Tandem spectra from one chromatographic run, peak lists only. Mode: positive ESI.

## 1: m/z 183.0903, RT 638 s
183.089 999
115.056 143
116.055 58
128.063 53
130.064 49

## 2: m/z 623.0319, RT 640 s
623.032 999
540.006 976
477.986 346
558.014 315
393.968 256
415.972 204
413.977 184
455.988 156
475.995 134
541.006 132
331.952 129
351.963 91
457.982 85
289.943 83

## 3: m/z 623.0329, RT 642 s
623.031 999
540.006 844
558.019 323
477.985 313
475.998 246
393.968 207
415.970 149
289.943 144
455.984 141
331.950 132
541.008 130
413.982 118
351.962 63
395.970 60

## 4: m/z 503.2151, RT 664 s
229.096 999
184.076 505
188.066 152
230.100 150
183.091 129
130.064 84
437.187 56
156.079 55
500.275 52
186.085 48
282.134 48
199.112 46
501.330 46
185.073 42

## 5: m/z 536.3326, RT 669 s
282.279 999
253.043 365
365.161 308
309.100 292
281.299 206
499.279 202
299.307 158
283.275 123
366.170 88
327.108 86
497.295 81
254.040 74
300.310 71
271.050 63

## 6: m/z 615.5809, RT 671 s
615.582 999
559.519 106
197.126 57
387.161 55
324.135 52
229.068 52
301.124 48
413.221 46
317.984 45
217.138 44
544.276 44
349.039 43

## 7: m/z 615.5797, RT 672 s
615.584 999
211.033 94
131.990 69
352.936 69
371.185 66
388.222 64
432.082 63
572.317 60
325.104 57
362.091 57
272.988 56
500.167 55

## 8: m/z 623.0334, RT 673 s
623.031 999
540.008 965
558.020 448
477.987 398
393.973 365
413.979 283
455.985 228
326.212 179
289.943 174
457.982 172
329.962 166
229.158 126
331.956 114
621.425 102

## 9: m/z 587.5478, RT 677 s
587.548 999
175.041 78
396.109 75
184.990 70
213.002 66
319.072 66
479.141 64
135.005 62
262.108 59
132.990 54
324.157 54
553.089 53
355.155 53
444.160 53

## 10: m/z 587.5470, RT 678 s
587.550 999
412.139 94
456.229 81
585.160 65
268.961 65
191.003 64
132.104 63
353.066 62
370.112 59
125.064 58
188.060 58
297.108 58
309.109 58
235.096 57

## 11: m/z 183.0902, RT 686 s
183.091 999
115.054 94
156.081 58
143.062 41
168.066 40
140.075 36

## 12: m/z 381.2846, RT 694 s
381.284 999
291.168 976
336.227 859
225.160 365
234.109 355
112.076 207
279.166 201
337.224 181
180.103 168
126.090 163
178.122 104
292.170 101
226.161 101
206.118 100

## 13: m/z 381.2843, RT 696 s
381.285 999
336.224 691
291.171 665
234.112 296
126.090 215
263.137 190
279.168 149
337.231 146
265.150 117
112.071 115
292.172 96
206.113 95
178.089 93
322.205 88

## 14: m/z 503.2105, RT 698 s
229.096 999
184.071 309
230.096 120
130.064 116
183.089 97
185.078 94
501.374 89
156.082 85
190.049 80
437.184 73
185.057 59
461.060 57
237.122 56
184.041 54

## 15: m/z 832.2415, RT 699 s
355.070 999
299.060 797
239.093 645
359.031 536
167.055 377
356.068 355
225.043 251
300.062 244
415.039 206
373.078 191
429.087 158
357.065 137
240.093 136
285.011 135

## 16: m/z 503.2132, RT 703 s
229.096 999
184.075 489
130.063 166
183.092 129
230.098 81
185.078 80
176.066 73
328.166 72
107.091 71
283.151 69
257.101 67
437.180 64
288.071 60
287.132 57

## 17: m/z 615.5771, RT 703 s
615.581 999
559.508 78
560.528 70
174.014 67
353.202 63
465.272 63
233.128 61
156.020 55
240.144 54
153.101 50
295.096 50

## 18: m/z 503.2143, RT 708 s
229.097 999
184.076 418
185.075 175
230.100 92
257.091 91
176.067 90
183.085 87
501.361 85
265.138 84
120.086 71
188.078 69
197.093 69
501.338 67
437.194 62

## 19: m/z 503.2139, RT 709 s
229.097 999
184.076 604
437.188 169
176.067 151
188.069 129
185.110 116
183.091 93
230.101 93
415.197 88
130.066 84
185.079 83
501.351 71
472.228 68
341.090 64

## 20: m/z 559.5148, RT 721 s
559.516 999
556.279 89
513.214 62
471.102 61
101.073 59
484.247 55
190.045 48
176.064 45
345.106 44
366.117 44
251.022 41
263.143 40
397.124 40

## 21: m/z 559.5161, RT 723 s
559.517 999
557.219 103
360.188 76
176.064 56
245.067 54
175.036 47
263.167 46
308.056 46
431.141 44
401.116 44
230.105 41
422.172 41
378.089 40
255.073 40

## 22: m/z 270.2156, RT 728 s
225.160 999
168.099 432
226.143 399
207.151 234
224.129 232
167.118 166
210.114 112
169.089 109
99.064 90
140.113 77
182.117 70
270.216 69
124.073 63
215.103 63

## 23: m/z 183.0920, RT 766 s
183.091 999
142.066 112
168.069 112
140.073 70
154.077 66
115.056 64
166.063 54
102.095 53

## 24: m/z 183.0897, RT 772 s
183.090 999
168.064 126
142.068 39
115.052 35

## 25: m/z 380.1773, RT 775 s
237.119 999
336.189 595
336.227 234
291.169 226
234.109 216
175.036 126
112.072 101
337.186 83
238.121 74
206.122 71
292.168 71
233.140 70
236.121 69
237.085 67

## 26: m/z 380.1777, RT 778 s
237.119 999
336.187 521
336.231 431
291.170 290
176.066 142
337.184 97
279.165 89
265.116 89
175.032 81
126.089 76
206.118 74
197.087 71
225.165 69
263.141 59

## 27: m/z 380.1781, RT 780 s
237.121 999
336.191 520
291.167 232
265.116 217
336.228 197
337.193 189
234.114 88
279.164 69
175.032 68
132.987 53
176.066 51
235.113 51
293.182 50
236.138 46

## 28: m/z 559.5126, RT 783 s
559.517 999
424.141 141
175.030 86
425.155 44
132.980 41
358.059 41
493.834 40
342.005 39
484.205 35
316.091 30
357.135 30
421.104 29
403.149 28
112.073 28

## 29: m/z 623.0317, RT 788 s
623.032 999
540.006 932
477.989 409
558.015 260
393.972 221
475.993 192
455.985 167
415.973 125
326.204 116
541.008 106
413.978 105
331.952 93
289.944 89
353.958 86

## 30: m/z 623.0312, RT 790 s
540.007 999
623.033 911
558.015 342
477.989 341
475.993 235
455.985 209
393.971 203
331.954 142
415.970 136
413.974 131
541.008 84
351.959 76
457.982 69
326.206 58

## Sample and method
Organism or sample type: Cutibacterium acnes
MS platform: maXis
Setting: anaerobic culture
Strain: KPA171202
Method: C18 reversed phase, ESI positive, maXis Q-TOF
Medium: BHI liquid medium
Material: culture supernatant XAD16 extract
Treatment: monoculture
Study: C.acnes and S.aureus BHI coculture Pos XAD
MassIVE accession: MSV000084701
